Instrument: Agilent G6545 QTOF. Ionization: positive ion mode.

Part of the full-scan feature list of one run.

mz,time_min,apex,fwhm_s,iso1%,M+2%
281.223,2.61,4.6e3,3,-,-
403.098,2.61,3.3e3,4,-,-
285.279,2.62,4.2e3,24,-,-
281.086,2.62,3.0e3,4,-,-
366.176,2.63,1.1e4,4,20,-
288.144,2.63,9.8e3,5,19,-
589.116,2.63,8.0e3,4,29,-
594.194,2.63,7.6e3,4,-,-
584.161,2.63,5.4e3,5,25,-
217.107,2.63,5.3e3,7,-,-
567.134,2.63,4.2e3,4,-,-
387.099,2.63,3.6e3,4,-,-
580.260,2.63,3.0e3,6,-,-
542.202,2.63,2.8e3,4,-,-
239.089,2.64,1.4e4,5,12,-
371.132,2.64,1.4e4,4,19,-
283.060,2.64,1.1e4,4,-,-
603.208,2.64,7.4e3,4,-,-
388.234,2.64,6.4e3,3,23,-
445.114,2.64,5.7e3,5,34,-
403.069,2.64,4.1e3,4,-,-
634.134,2.64,3.4e3,4,-,-
214.917,2.64,3.4e3,63,-,-
737.226,2.64,2.9e3,4,-,-
196.206,2.65,4.2e3,4,-,-
564.359,2.66,1.7e4,3,27,-
569.315,2.66,9.4e3,3,28,-
635.195,2.66,5.5e3,5,-,-
190.944,2.66,4.1e3,65,-,-
636.221,2.66,3.5e3,6,-,-
515.117,2.66,4.3e3,7,-,-
449.144,2.66,3.6e3,5,43,-
464.285,2.66,2.7e3,7,-,-
690.275,2.67,8.7e3,6,37,-
494.166,2.67,6.7e3,4,30,-
520.275,2.67,4.9e3,4,34,-
599.197,2.67,4.5e3,3,43,-
325.141,2.67,3.2e3,4,-,-
148.018,2.67,2.9e3,43,-,-
605.203,2.67,2.8e3,4,-,-
